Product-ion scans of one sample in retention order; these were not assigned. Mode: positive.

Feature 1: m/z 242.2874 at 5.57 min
93.0240 / 13
107.0638 / 11
110.0651 / 15
111.0397 / 11
113.0227 / 34
115.0174 / 10
127.0299 / 10
129.0531 / 100
130.0275 / 10
131.1486 / 5
132.0399 / 9
133.0264 / 7
145.0489 / 9
147.0395 / 12
148.0447 / 9
149.0386 / 8
155.0715 / 8
159.0926 / 7
165.0052 / 7
209.9069 / 12
224.1697 / 10
225.1368 / 5
242.2877 / 74

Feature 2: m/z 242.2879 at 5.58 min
85.1070 / 7
111.0448 / 6
113.0230 / 30
114.0223 / 6
115.0160 / 7
127.0358 / 12
129.0536 / 19
131.0498 / 8
133.0308 / 6
145.0407 / 12
147.0455 / 8
159.0926 / 5
162.0019 / 6
164.1231 / 7
205.1267 / 5
223.1661 / 6
236.9200 / 9
242.2876 / 100

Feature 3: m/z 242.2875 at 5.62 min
81.0773 / 9
83.0147 / 12
85.1097 / 19
95.0119 / 13
111.0409 / 25
113.0258 / 28
114.1010 / 10
115.0234 / 16
120.0288 / 11
121.0616 / 6
127.0372 / 4
129.0533 / 18
130.0590 / 14
131.0327 / 51
145.0369 / 10
147.0481 / 16
157.0628 / 14
161.0569 / 10
166.1328 / 6
202.8990 / 10
223.1636 / 20
225.1400 / 8
242.2892 / 100

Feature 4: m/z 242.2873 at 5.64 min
79.0084 / 5
79.0300 / 10
85.1145 / 6
95.0280 / 9
111.0418 / 9
113.0273 / 13
129.0550 / 44
142.0558 / 7
145.0501 / 6
147.0441 / 10
162.1062 / 9
216.0936 / 5
242.2850 / 100

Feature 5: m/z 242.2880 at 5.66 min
77.0136 / 6
84.0338 / 7
95.0118 / 5
95.0432 / 4
100.1109 / 5
111.0447 / 5
113.0257 / 12
115.0158 / 6
123.0859 / 3
125.0776 / 10
127.0385 / 6
129.0499 / 27
130.0499 / 5
131.0281 / 8
133.0294 / 4
145.0247 / 5
145.0448 / 20
146.0522 / 7
146.0771 / 5
147.0446 / 11
161.1077 / 7
173.1076 / 7
176.0838 / 4
200.1087 / 5
207.1400 / 9
223.1641 / 3
225.1471 / 5
242.2883 / 100

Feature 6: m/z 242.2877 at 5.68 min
79.0297 / 7
82.0553 / 11
99.9986 / 8
111.0398 / 3
113.0227 / 11
115.0142 / 7
129.0548 / 43
130.0608 / 10
131.0319 / 10
133.0340 / 15
145.0518 / 14
147.0134 / 5
155.0480 / 8
169.0782 / 8
192.8805 / 4
199.1245 / 4
199.2258 / 5
203.1197 / 3
207.1376 / 6
221.1515 / 6
223.1588 / 6
242.2869 / 100

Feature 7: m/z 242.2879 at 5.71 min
111.0443 / 22
112.0483 / 9
113.0263 / 5
126.0953 / 10
127.0393 / 14
129.0531 / 46
130.0532 / 9
131.0202 / 8
145.0470 / 19
145.0811 / 9
147.0419 / 9
158.0744 / 5
171.0711 / 5
174.0980 / 6
223.1709 / 4
225.1528 / 8
227.1465 / 5
242.2880 / 100

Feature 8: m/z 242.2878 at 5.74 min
82.0802 / 8
85.1098 / 24
95.0141 / 5
113.0215 / 29
115.0152 / 6
118.0317 / 3
129.0536 / 36
131.0350 / 9
133.0276 / 9
145.0486 / 14
147.0369 / 4
223.1156 / 6
223.1679 / 14
242.2857 / 100

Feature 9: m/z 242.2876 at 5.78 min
85.1156 / 11
91.0065 / 7
111.0425 / 15
113.0218 / 7
114.0212 / 4
129.0539 / 33
131.0336 / 15
133.0226 / 20
145.0242 / 3
145.0518 / 8
148.0510 / 11
199.1103 / 8
200.9623 / 6
207.1458 / 13
223.1103 / 9
223.1742 / 15
225.1370 / 5
228.9013 / 6
242.2882 / 100

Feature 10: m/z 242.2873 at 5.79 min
93.0429 / 7
95.0136 / 7
95.0856 / 8
104.9639 / 5
109.0393 / 8
111.0431 / 7
113.0204 / 28
115.0143 / 6
129.0227 / 7
129.0536 / 43
130.0419 / 5
145.0494 / 29
146.0332 / 7
147.0382 / 7
158.0952 / 7
177.0865 / 8
197.1618 / 7
223.1728 / 10
225.1724 / 8
227.1459 / 6
228.1184 / 8
242.2855 / 100

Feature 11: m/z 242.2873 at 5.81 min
77.0133 / 31
95.0088 / 7
96.0244 / 8
100.0345 / 9
108.0859 / 12
108.9634 / 6
111.0156 / 6
111.0389 / 8
113.0224 / 39
127.0396 / 18
129.0323 / 11
129.0545 / 63
130.0519 / 17
138.0663 / 9
143.0679 / 10
145.0497 / 7
147.0391 / 7
148.0437 / 10
160.0910 / 10
175.0093 / 13
224.1654 / 7
225.1481 / 4
226.1245 / 7
242.2866 / 100

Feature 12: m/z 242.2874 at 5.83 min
95.0079 / 7
113.0248 / 9
127.0331 / 7
129.0523 / 52
130.9902 / 5
131.0331 / 7
134.0767 / 11
145.0456 / 11
147.0424 / 9
148.0524 / 10
242.2867 / 100

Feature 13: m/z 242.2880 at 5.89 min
77.0132 / 7
79.0280 / 8
85.1105 / 10
95.0227 / 9
111.0325 / 6
113.0229 / 20
116.0189 / 8
129.0526 / 49
131.0356 / 5
144.0589 / 5
145.0499 / 37
147.0398 / 4
173.1288 / 4
174.0877 / 8
207.1373 / 8
223.1610 / 5
242.2885 / 100

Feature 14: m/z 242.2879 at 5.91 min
84.0528 / 7
95.0153 / 4
95.0232 / 5
111.0445 / 5
113.0219 / 19
115.0239 / 8
120.0306 / 6
129.0531 / 48
131.0293 / 4
133.0206 / 4
133.1055 / 7
145.0493 / 8
147.0451 / 6
151.0612 / 5
154.0107 / 7
223.1584 / 3
227.1426 / 6
242.2882 / 100

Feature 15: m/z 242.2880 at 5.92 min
77.0107 / 6
111.0202 / 5
113.0220 / 11
129.0546 / 57
130.0536 / 6
131.0525 / 7
133.0299 / 7
143.0717 / 7
145.0461 / 7
146.0510 / 14
184.0868 / 8
207.1347 / 5
223.1647 / 13
242.2883 / 100

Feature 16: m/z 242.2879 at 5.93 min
75.0328 / 9
85.1081 / 22
92.9469 / 6
95.0235 / 11
107.0517 / 10
112.0421 / 12
113.0247 / 9
120.0331 / 6
127.0448 / 12
129.0518 / 36
130.0573 / 9
131.0299 / 9
131.0491 / 5
145.0489 / 16
147.0460 / 19
160.0881 / 9
169.0485 / 6
181.0888 / 10
211.0995 / 8
223.1644 / 19
224.1607 / 5
225.1575 / 5
242.2862 / 100

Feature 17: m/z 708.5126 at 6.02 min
91.0618 / 6
147.1216 / 21
148.1228 / 5
175.0262 / 3
184.0808 / 7
251.0494 / 40
269.0630 / 3
307.1091 / 8
327.0808 / 77
328.0836 / 19
363.1707 / 7
383.1430 / 73
384.1468 / 24
439.2043 / 88
440.2060 / 21
441.2077 / 5
495.2686 / 100
496.2705 / 35
497.2727 / 9
551.3284 / 48
552.3376 / 22
607.3937 / 55
608.3961 / 26
609.3971 / 3
663.4546 / 38
664.4586 / 20
665.4591 / 4
708.5128 / 13

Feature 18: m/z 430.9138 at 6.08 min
90.9832 / 100
98.9895 / 10
105.0744 / 11
125.0013 / 17
145.1022 / 5
149.0168 / 13
149.0376 / 10
158.9694 / 28
159.0423 / 8
184.8875 / 8
206.9318 / 7
226.9568 / 54
274.3400 / 16
275.2001 / 15
300.8899 / 12
301.8974 / 10
332.2140 / 11
368.8708 / 8
429.3108 / 10

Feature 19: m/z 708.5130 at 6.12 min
86.1032 / 5
91.0605 / 6
125.0062 / 6
147.1218 / 20
184.0772 / 12
251.0488 / 33
252.0467 / 3
307.1094 / 11
327.0803 / 100
328.0811 / 18
383.1416 / 77
384.1447 / 14
385.1476 / 3
439.2030 / 82
440.2060 / 29
441.2130 / 3
495.2673 / 86
496.2700 / 28
497.2739 / 6
551.3281 / 43
552.3365 / 14
553.3331 / 4
607.3911 / 44
608.3970 / 14
663.4564 / 25
664.4577 / 14
665.4642 / 3
708.5175 / 11

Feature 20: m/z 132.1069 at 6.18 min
74.9435 / 6
86.0788 / 7
86.1000 / 13
88.0123 / 35
92.9544 / 24
97.0002 / 12
97.0185 / 44
98.0139 / 47
99.0115 / 35
106.0204 / 100
106.9573 / 7
107.0202 / 64
108.0155 / 13
115.9699 / 46
116.9725 / 13
117.9593 / 17
118.9741 / 10
121.9818 / 12

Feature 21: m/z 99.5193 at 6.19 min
74.9454 / 8
82.0704 / 7
88.0132 / 38
91.9999 / 9
92.9545 / 18
96.0177 / 10
97.0168 / 100
98.0122 / 9

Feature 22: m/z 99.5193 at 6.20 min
74.9386 / 5
79.0053 / 5
88.0130 / 27
89.0100 / 5
92.9567 / 9
97.0167 / 100
98.0152 / 26

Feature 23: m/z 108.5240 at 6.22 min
75.0053 / 25
84.0103 / 26
87.0126 / 10
88.0103 / 31
93.0186 / 7
97.0155 / 100
98.0154 / 12
102.9606 / 9
103.9616 / 3
105.0490 / 3
106.0208 / 58
107.0128 / 16

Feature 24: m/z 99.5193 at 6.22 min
76.9414 / 5
79.0075 / 21
84.9527 / 10
88.0123 / 82
89.0117 / 7
92.9536 / 19
94.9515 / 5
96.9353 / 7
97.0153 / 100
98.0145 / 51

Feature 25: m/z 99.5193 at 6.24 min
74.9452 / 12
79.0076 / 4
80.0030 / 2
84.9539 / 4
86.0232 / 3
88.0125 / 38
89.0073 / 10
90.0108 / 3
92.9398 / 3
92.9543 / 12
94.9527 / 7
96.0168 / 3
97.0164 / 100
98.0140 / 41

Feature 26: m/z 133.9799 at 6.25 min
74.9448 / 100
76.9316 / 8
76.9444 / 13
84.9656 / 18
89.0101 / 14
90.0078 / 12
92.9548 / 26
94.9388 / 10
98.0151 / 15
98.9808 / 7
99.0162 / 19
99.0997 / 5
100.0112 / 25
110.9628 / 17
112.9610 / 20
115.9726 / 8
116.9727 / 10
118.9731 / 15
120.9639 / 6
120.9877 / 8
121.9587 / 13
122.9758 / 8

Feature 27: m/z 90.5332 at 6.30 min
76.0224 / 6
76.5227 / 100
85.5269 / 86
85.5676 / 4
85.6590 / 4
88.0106 / 17
88.0299 / 30

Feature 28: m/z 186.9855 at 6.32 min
84.9670 / 30
86.9704 / 8
95.9600 / 9
100.9757 / 6
102.9664 / 11
103.9565 / 8
105.9499 / 5
116.0090 / 8
116.9789 / 24
117.9729 / 27
118.9722 / 100
119.0041 / 10
119.9826 / 37
120.9740 / 8
128.9678 / 9
132.9328 / 9
132.9721 / 6
135.9632 / 10
138.9946 / 13
142.0894 / 13
147.9858 / 9
150.9463 / 8
151.9598 / 9
158.9684 / 7
162.9447 / 11

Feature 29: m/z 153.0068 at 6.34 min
84.0885 / 11
84.9666 / 100
88.9923 / 11
101.0310 / 9
102.0298 / 11
110.9181 / 10
113.9540 / 8
115.0604 / 8
119.9574 / 6
120.9848 / 8
126.9713 / 16
128.0525 / 6
128.9862 / 19
144.0018 / 8
147.0069 / 15

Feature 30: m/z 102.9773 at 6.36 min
77.0243 / 31
79.0302 / 15
84.9628 / 6
86.0283 / 29
88.0305 / 100
92.9923 / 6
97.0352 / 68
98.0318 / 3
99.0147 / 10
99.0665 / 6

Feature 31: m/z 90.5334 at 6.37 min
77.0228 / 40
79.0196 / 30
86.0280 / 22
88.0119 / 44
88.0304 / 100

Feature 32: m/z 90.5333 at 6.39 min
74.9492 / 20
88.0160 / 17
88.0323 / 100

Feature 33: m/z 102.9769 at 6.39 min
75.9453 / 3
77.0228 / 20
79.0256 / 11
84.9687 / 16
86.0326 / 6
86.0711 / 4
87.9597 / 4
88.0297 / 100
89.0311 / 8
90.0306 / 6
91.0334 / 5
93.9626 / 5
95.0367 / 6
97.0343 / 18
99.0359 / 5

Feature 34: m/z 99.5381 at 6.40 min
74.9487 / 29
77.0228 / 17
77.9163 / 10
79.0253 / 12
87.0148 / 13
88.0108 / 39
88.0306 / 46
90.9551 / 30
92.9544 / 12
96.0145 / 11
97.0171 / 100
97.0369 / 44
97.0900 / 7
97.0969 / 11
97.1231 / 14
98.0349 / 12

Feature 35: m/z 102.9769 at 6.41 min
77.0253 / 7
79.0256 / 37
84.9645 / 4
86.0286 / 23
86.0559 / 5
88.0301 / 100
97.0351 / 99

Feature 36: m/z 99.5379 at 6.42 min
74.9482 / 9
86.0278 / 13
87.0106 / 16
88.0132 / 24
89.0097 / 9
90.9516 / 7
92.9538 / 4
94.0057 / 10
94.9409 / 8
96.0185 / 42
97.0169 / 100
97.0360 / 25
98.0151 / 22

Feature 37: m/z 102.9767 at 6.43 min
77.0258 / 5
77.9478 / 2
79.0247 / 27
81.0241 / 5
84.9435 / 3
86.0296 / 17
87.9024 / 5
88.0303 / 100
92.0063 / 4
93.9666 / 4
97.0360 / 36
102.9776 / 4

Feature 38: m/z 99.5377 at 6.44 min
74.9462 / 8
74.9840 / 7
79.0243 / 19
80.0038 / 9
87.0123 / 18
88.0106 / 10
88.0306 / 20
90.9504 / 13
96.0169 / 42
97.0160 / 100
98.0163 / 7

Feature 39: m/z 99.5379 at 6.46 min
84.9519 / 10
86.0268 / 6
87.0102 / 61
88.0123 / 5
88.0312 / 15
90.9521 / 25
92.9594 / 7
95.0307 / 30
96.0163 / 100
96.9901 / 11
97.0161 / 51
97.0340 / 15
98.0149 / 8

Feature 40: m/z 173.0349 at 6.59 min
79.0037 / 30
84.9665 / 30
86.9607 / 9
89.9135 / 9
89.9521 / 10
90.9580 / 22
90.9776 / 9
97.0157 / 31
99.0092 / 11
102.9563 / 10
104.0145 / 50
106.0262 / 13
108.9921 / 19
118.9902 / 13
121.0074 / 17
122.0243 / 100
125.9645 / 14
128.9889 / 15
129.9548 / 9
131.0199 / 10
131.9354 / 13
133.0844 / 14
138.9951 / 12
139.9825 / 13
150.0174 / 43
154.9624 / 11
155.9771 / 11
163.9626 / 14

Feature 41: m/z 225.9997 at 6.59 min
74.9434 / 10
84.9701 / 10
97.9809 / 18
113.9687 / 13
114.9803 / 17
116.9762 / 57
117.9874 / 10
118.9459 / 29
119.9627 / 15
119.9842 / 18
127.9821 / 15
135.9516 / 10
137.9785 / 11
156.8973 / 12
156.9838 / 16
158.9961 / 20
172.9713 / 13
174.9871 / 100
176.9824 / 11
176.9939 / 13
177.9880 / 20
178.9538 / 14
178.9824 / 10
184.8835 / 16
184.9751 / 37
188.9461 / 13
193.0721 / 10
210.9321 / 27

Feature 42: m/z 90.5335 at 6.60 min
86.0143 / 16
87.0143 / 88
88.0324 / 100
89.0088 / 29

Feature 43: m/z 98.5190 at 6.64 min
84.0099 / 16
87.0111 / 72
88.0091 / 21
90.9535 / 24
92.9536 / 6
94.0134 / 4
94.9962 / 9
96.0163 / 100
97.0170 / 19

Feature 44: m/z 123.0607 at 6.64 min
78.0412 / 18
79.0258 / 14
80.0566 / 42
81.0027 / 6
84.9677 / 8
85.9648 / 5
88.0290 / 17
88.9980 / 7
90.9587 / 17
97.0352 / 21
98.9835 / 7
99.0078 / 15
99.9552 / 24
100.9499 / 7
103.0580 / 10
106.0765 / 9
113.9698 / 7
117.0069 / 10
117.9624 / 18
120.9699 / 6
123.0631 / 100

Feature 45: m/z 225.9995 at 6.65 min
80.9998 / 15
101.9609 / 13
105.8553 / 15
107.9605 / 19
108.9679 / 13
117.9853 / 18
118.9511 / 28
118.9753 / 26
119.9548 / 17
120.9615 / 19
126.9725 / 18
131.9783 / 27
133.9621 / 15
135.9469 / 19
136.9555 / 35
139.9641 / 16
160.9752 / 13
163.9457 / 12
174.9049 / 12
174.9896 / 100
178.9443 / 12
184.9775 / 41
185.1174 / 12
196.9928 / 32
202.9786 / 13
203.9396 / 14
205.9505 / 14
212.9291 / 13

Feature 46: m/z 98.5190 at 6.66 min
74.9453 / 15
78.0046 / 9
83.0032 / 12
85.0061 / 16
87.0113 / 95
88.0104 / 8
88.0303 / 10
88.9582 / 16
90.9528 / 33
91.1164 / 10
93.0135 / 11
95.0311 / 15
96.0152 / 100
97.0186 / 32

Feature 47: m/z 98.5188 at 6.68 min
78.0068 / 10
86.0142 / 11
87.0113 / 91
87.0773 / 4
88.0130 / 12
88.0289 / 9
89.9561 / 9
90.9548 / 60
91.9581 / 7
93.0017 / 10
93.0148 / 10
95.0177 / 6
95.9579 / 8
96.0161 / 100
97.0149 / 56

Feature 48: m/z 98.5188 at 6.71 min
75.0055 / 6
77.9643 / 5
78.0319 / 4
83.0521 / 6
87.0108 / 75
88.0120 / 5
88.9589 / 4
89.9559 / 9
90.9400 / 7
90.9531 / 10
95.0017 / 7
95.1130 / 6
95.9937 / 8
96.0157 / 100
97.0165 / 28

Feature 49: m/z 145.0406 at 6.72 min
78.9800 / 9
79.0053 / 32
80.9469 / 9
81.0017 / 18
84.9678 / 100
89.0038 / 6
97.0152 / 29
99.0093 / 69
100.1190 / 9
100.9991 / 9
102.9532 / 8
103.0161 / 8
104.0162 / 12
106.0552 / 6
115.0234 / 8
116.9751 / 15
117.0211 / 5
119.0161 / 9
121.9691 / 24
122.0241 / 100
123.9675 / 8
124.0210 / 12
124.9796 / 12
126.0023 / 6
131.9636 / 14
132.9727 / 8
133.9637 / 8
138.9942 / 5

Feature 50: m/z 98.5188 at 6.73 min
84.0106 / 6
85.0103 / 3
86.0139 / 4
87.0119 / 56
88.0122 / 10
88.0290 / 4
90.9548 / 14
92.9563 / 4
93.0175 / 5
96.0159 / 100
97.0166 / 4

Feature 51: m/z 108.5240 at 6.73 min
75.0067 / 14
84.0119 / 7
86.0132 / 7
87.0107 / 71
87.0905 / 6
88.0111 / 5
90.9431 / 6
93.0159 / 7
95.0197 / 12
96.0155 / 100
99.9541 / 10
100.9527 / 4
104.0021 / 6
106.0177 / 7

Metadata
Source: Mus musculus
MS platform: impact
Preparation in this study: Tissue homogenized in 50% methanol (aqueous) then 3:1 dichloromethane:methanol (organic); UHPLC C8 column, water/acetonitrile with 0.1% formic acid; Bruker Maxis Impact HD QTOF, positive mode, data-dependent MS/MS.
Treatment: uninfected control
Time: 8 weeks post-infection
Material: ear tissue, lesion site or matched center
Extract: aqueous (50% methanol)
Title: Leishmania major ear infection Apr 2017
